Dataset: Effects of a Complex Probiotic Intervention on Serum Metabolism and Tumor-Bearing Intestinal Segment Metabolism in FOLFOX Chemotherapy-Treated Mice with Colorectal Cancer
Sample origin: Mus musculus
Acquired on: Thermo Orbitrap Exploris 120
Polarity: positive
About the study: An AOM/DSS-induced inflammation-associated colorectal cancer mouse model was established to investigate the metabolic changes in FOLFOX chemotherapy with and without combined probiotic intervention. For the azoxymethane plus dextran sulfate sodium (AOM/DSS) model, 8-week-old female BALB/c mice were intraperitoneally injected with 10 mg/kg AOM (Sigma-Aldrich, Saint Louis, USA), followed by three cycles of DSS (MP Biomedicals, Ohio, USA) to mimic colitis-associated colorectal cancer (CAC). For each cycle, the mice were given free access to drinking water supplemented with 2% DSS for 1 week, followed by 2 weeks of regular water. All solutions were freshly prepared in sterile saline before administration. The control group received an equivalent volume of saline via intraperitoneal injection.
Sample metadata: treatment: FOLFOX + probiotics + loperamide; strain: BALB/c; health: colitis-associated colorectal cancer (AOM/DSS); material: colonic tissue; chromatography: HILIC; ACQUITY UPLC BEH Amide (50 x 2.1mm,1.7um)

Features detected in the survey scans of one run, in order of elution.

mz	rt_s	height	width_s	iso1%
159.055	23	5.0e5	5	-
196.154	23	4.5e5	6	-
158.117	23	4.4e5	5	-
319.151	23	4.2e5	5	-
171.091	23	4.0e5	3	-
526.431	23	3.7e5	15	-
381.311	23	3.6e5	3	-
234.133	23	3.6e5	3	-
137.071	23	3.4e5	3	-
385.260	23	3.3e5	3	-
136.061	23	3.1e5	5	-
321.241	23	3.0e5	3	-
292.227	23	2.6e5	4	-
261.069	24	2.9e6	3	-
428.285	24	2.8e6	3	-
267.180	24	2.6e6	3	-
171.138	24	2.5e6	3	-
243.170	24	1.8e6	3	-
174.078	24	1.7e6	3	-
267.134	24	1.4e6	3	-
187.144	24	1.0e6	3	-
265.121	24	9.9e5	3	-
219.076	24	6.5e5	9	-
356.253	24	6.5e5	2	-
288.192	24	6.1e5	6	-
289.162	24	6.1e5	3	-
308.160	24	5.8e5	3	-
587.275	24	5.7e5	5	-
157.076	24	5.4e5	13	-
229.043	24	5.0e5	7	-
174.068	24	4.9e5	3	-
129.102	24	4.6e5	5	-
103.075	24	4.5e5	5	-
174.055	24	4.2e5	5	-
124.087	24	4.1e5	4	-
187.050	24	3.8e5	9	-
265.064	24	3.2e5	3	-
288.253	24	3.0e5	3	-
147.101	24	2.9e5	4	-
308.222	24	2.5e5	3	-
516.337	24	2.7e6	3	-
254.196	24	2.1e6	3	-
571.428	24	1.5e6	2	-
247.094	24	1.4e6	3	-
165.112	24	1.4e6	3	-
234.098	24	1.3e6	3	-
311.233	24	1.3e6	3	-
158.060	24	1.2e6	8	-
205.060	24	1.2e6	4	-
116.070	24	1.1e6	5	-
226.165	24	1.1e6	4	-
204.065	24	9.5e5	6	-
110.060	24	7.2e5	3	-
162.055	24	7.1e5	6	-
229.154	24	6.5e5	3	-
266.125	24	4.7e5	4	-
348.291	24	4.4e5	3	-
148.039	24	2.4e5	11	-
150.055	25	2.6e6	4	-
577.519	25	2.2e6	2	-
788.542	25	2.1e6	5	-
764.544	25	2.0e6	2	-
182.081	25	1.9e6	3	-
332.218	25	1.3e6	3	-
816.574	25	1.3e6	3	51
187.094	25	9.5e5	3	-
97.076	25	8.7e5	11	-
174.149	25	5.7e5	6	-
793.502	25	3.6e5	5	-
809.472	25	3.2e5	4	-
540.447	25	2.8e5	13	-
219.134	26	2.8e6	4	13
368.261	26	2.5e6	4	-
771.514	26	1.7e6	3	50
787.488	26	1.2e6	3	-
348.134	26	1.1e6	3	-
288.289	26	1.1e6	3	-
91.054	26	1.0e6	7	-
338.261	26	2.6e5	3	-
463.214	26	2.0e6	3	-
89.071	26	1.2e6	3	-
681.493	26	8.7e5	3	-
465.211	26	6.8e5	3	-
778.574	26	6.3e5	3	-
74.060	26	5.7e5	7	-
256.264	26	5.3e5	3	-
260.258	26	4.2e5	3	-
435.286	26	4.0e5	3	-
467.277	26	3.8e5	11	-
570.457	26	3.6e5	15	-
449.266	26	2.4e5	5	-
284.331	26	2.3e5	4	-
314.207	27	1.7e6	3	13
796.583	27	1.5e6	3	44
479.209	27	9.1e5	3	-
407.255	27	7.9e5	3	-
276.170	27	7.3e5	3	-
738.529	27	6.2e5	4	-
433.271	27	6.1e5	3	-
362.326	27	5.6e5	3	-
